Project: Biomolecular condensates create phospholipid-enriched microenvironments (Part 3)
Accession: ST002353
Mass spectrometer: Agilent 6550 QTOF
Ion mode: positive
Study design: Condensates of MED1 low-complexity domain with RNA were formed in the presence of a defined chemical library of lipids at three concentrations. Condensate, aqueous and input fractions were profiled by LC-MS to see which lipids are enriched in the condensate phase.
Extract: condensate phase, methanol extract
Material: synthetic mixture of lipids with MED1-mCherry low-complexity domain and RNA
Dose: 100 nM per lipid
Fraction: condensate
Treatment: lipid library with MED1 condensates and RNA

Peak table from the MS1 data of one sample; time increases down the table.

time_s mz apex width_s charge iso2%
1537 116.142 3.1e4 5 - -
1537 263.103 3.0e4 21 1 -
1537 192.138 2.8e4 4 - -
1537 178.122 2.7e4 4 - -
1537 176.139 2.2e4 22 - -
1537 130.158 2.1e4 7 - -
1537 124.111 2.1e4 4 - -
1537 395.337 2.0e4 4 - -
1537 110.095 1.6e4 4 - -
1537 138.127 1.5e4 4 - -
1537 122.094 1.4e4 18 - -
1537 339.311 1.4e4 4 - -
1537 125.107 1.4e4 4 - -
1537 225.052 1.3e4 14 - -
1537 406.966 1.3e4 4 - -
1537 139.121 1.2e4 6 - -
1537 295.127 1.1e4 11 - -
1537 109.074 1.1e4 4 - -
1537 381.322 1.0e4 4 - -
1537 134.116 9.7e3 4 - -
1537 261.159 8.7e3 12 - -
1537 97.074 7.9e3 5 - -
1537 60.078 7.7e3 7 - -
1537 383.964 6.7e3 12 - -
1537 154.132 6.0e3 4 - -
1537 147.112 5.9e3 17 - -
1537 196.142 4.9e3 14 - -
1537 234.152 4.5e3 6 - -
1537 305.115 3.3e3 5 - -
1538 86.095 4.8e4 4 - -
1538 74.095 4.5e4 4 - -
1538 88.111 4.4e4 5 - -
1538 330.226 4.3e4 5 - -
1538 324.218 2.8e4 10 - -
1538 350.268 2.5e4 4 - -
1538 366.263 2.3e4 4 - -
1538 398.289 2.1e4 4 - -
1538 128.117 1.9e4 5 - -
1538 298.236 1.8e4 5 - -
1538 71.058 1.7e4 4 - -
1538 171.183 1.5e4 8 - -
1538 142.132 1.4e4 4 - -
1538 368.242 1.3e4 8 - -
1538 113.105 1.2e4 4 - -
1538 296.294 1.0e4 7 - -
1538 675.115 9.5e3 10 - -
1538 260.187 7.6e3 12 - -
1538 199.215 6.8e3 4 - -
1538 151.119 4.7e3 8 - -
1538 683.082 4.5e3 12 - -
1538 341.241 4.5e3 27 - -
1539 379.181 2.7e4 6 - -
1539 100.084 1.7e4 6 - -
1539 386.255 1.2e4 37 - -
1539 661.100 1.1e4 11 - -
1539 140.141 1.1e4 6 - -
1539 355.224 6.5e3 38 - -
1539 268.263 5.3e3 6 - -
1539 319.222 5.1e3 8 - -
1539 290.194 4.8e3 12 - -
1539 301.212 4.4e3 25 - -
1539 316.208 4.0e3 6 - -
1540 282.240 1.3e4 11 - -
1540 659.141 9.6e3 19 - -
1540 273.181 7.6e3 42 - -
1541 241.211 2.6e4 9 - -
1541 273.214 1.8e4 10 - -
1541 239.194 1.5e4 10 - -
1541 645.126 1.4e4 26 - -
1541 217.118 1.1e4 10 - -
1541 215.158 9.9e3 8 - -
1541 313.140 9.3e3 10 - -
1541 280.192 8.8e3 10 - -
1541 105.029 7.7e3 6 - -
1541 292.271 7.5e3 8 - -
1541 246.167 7.2e3 7 - -
1541 57.066 7.0e3 5 - -
1542 263.232 4.5e4 10 - -
1542 296.213 3.6e4 7 - -
1542 331.094 3.1e4 7 - -
1542 247.126 2.6e4 7 - -
1542 255.153 2.1e4 6 1 -
1542 213.180 2.1e4 9 - -
1542 214.085 1.7e4 6 - -
1542 123.040 1.6e4 10 - -
1542 219.098 1.6e4 7 - -
1542 340.210 1.3e4 7 - -
1542 211.164 1.1e4 10 - -
1542 279.225 1.1e4 9 - -
1542 267.226 1.1e4 9 - -
1542 251.123 1.1e4 8 - -
1542 269.202 1.0e4 6 - -
1542 163.106 1.0e4 7 - -
1542 253.240 9.4e3 6 - -
1542 166.089 9.3e3 7 - -
1542 191.137 8.5e3 6 - -
1542 181.081 8.2e3 9 - -
1542 119.082 8.1e3 7 - -
1542 278.258 8.0e3 7 - -
1542 316.168 6.9e3 8 - -
1542 218.134 6.8e3 7 - -
1542 173.112 6.7e3 9 - -
1542 266.252 6.6e3 12 - -
1544 346.008 5.1e4 22 1 -
1544 209.148 4.6e4 7 - -
1544 267.154 4.1e4 9 - -
1544 279.186 4.0e4 7 - -
1544 249.181 4.0e4 10 - -
1544 267.119 4.0e4 7 - -
1544 149.055 3.9e4 7 - -
1544 249.217 3.5e4 10 - -
1544 299.158 3.3e4 9 - -
1544 162.095 3.3e4 10 - -
1544 195.097 3.1e4 6 - -
1544 285.165 2.9e4 7 - -
1544 342.223 2.9e4 9 - -
1544 174.071 2.7e4 6 - -
1544 138.089 2.7e4 19 - -
1544 291.261 2.4e4 9 - -
1544 213.144 2.4e4 7 - -
1544 227.196 2.4e4 7 - -
1544 163.070 2.3e4 9 - -
1544 255.228 2.2e4 10 - -
1544 197.077 2.1e4 9 - -
1544 205.154 2.1e4 10 - -
1544 259.194 2.0e4 9 - -
1544 153.086 1.9e4 7 - -
1544 269.242 1.9e4 7 - -
1544 261.237 1.7e4 9 - -
1544 127.071 1.7e4 7 - -
1544 175.107 1.7e4 9 - -
1544 199.165 1.7e4 11 - -
1544 171.097 1.6e4 8 - -
1544 306.125 1.6e4 8 - -
1544 287.230 1.6e4 12 - -
1544 279.264 1.6e4 9 - -
1544 240.162 1.4e4 7 - -
1544 247.221 1.4e4 7 - -
1544 229.083 1.4e4 12 - -
1544 253.173 1.4e4 10 - -
1544 181.117 1.4e4 7 - -
1544 281.170 1.3e4 10 - -
1544 132.061 1.2e4 8 - -
1544 123.076 1.2e4 8 - -
1544 275.160 1.2e4 7 - -
1544 211.128 1.1e4 10 - -
1544 201.108 1.1e4 10 - -
1544 268.223 1.1e4 10 - -
1544 177.123 1.1e4 8 - -
1544 249.142 1.1e4 7 - -
1544 133.045 1.1e4 6 - -
1544 233.150 1.1e4 9 - -
1544 181.155 1.0e4 10 - -
1544 217.153 9.4e3 7 - -
1544 327.074 9.3e3 8 - -
1544 99.040 9.1e3 9 - -
1544 255.189 9.1e3 9 - -
1544 247.089 9.1e3 7 - -
1544 243.166 8.9e3 4 - -
1544 199.091 8.8e3 7 - -
1544 305.263 8.6e3 9 - -
1544 229.174 8.6e3 7 - -
1544 111.077 8.2e3 7 - -
1544 167.065 7.6e3 6 - -
1544 285.130 7.1e3 8 - -
1544 322.290 6.9e3 7 - -
1544 157.081 6.9e3 7 - -
1544 167.138 6.8e3 8 - -
1544 349.016 6.4e3 19 - -
1545 316.079 3.1e4 9 - -
1545 327.203 3.0e4 9 - -
1545 295.100 2.9e4 10 - -
1545 160.056 2.8e4 9 - -
1545 227.155 2.7e4 8 - -
1545 313.191 2.5e4 10 - -
1545 344.110 2.4e4 8 - -
1545 181.045 2.2e4 7 - -
1545 341.193 2.0e4 9 - -
1545 267.189 2.0e4 7 - -
1545 314.091 1.8e4 8 - -
1545 95.082 1.7e4 10 - -
1545 109.097 1.5e4 10 - -
1545 283.262 1.4e4 8 - -
1545 265.209 1.3e4 7 - -
1545 247.201 1.3e4 10 - -
1545 256.186 1.3e4 11 - -
1545 185.148 1.2e4 7 - -
1545 261.217 1.2e4 10 - -
1545 275.232 1.2e4 10 - -
1545 275.252 1.0e4 8 - -
1545 281.244 9.8e3 9 - -
1545 109.061 9.8e3 8 - -
1545 102.088 9.4e3 10 - -
1545 241.173 9.4e3 11 - -
1545 303.265 8.8e3 10 - -
1545 207.134 7.9e3 21 - -
1545 256.259 7.4e3 10 - -
1545 267.262 7.3e3 7 - -
1545 187.128 7.0e3 6 - -
1545 201.143 6.9e3 7 - -
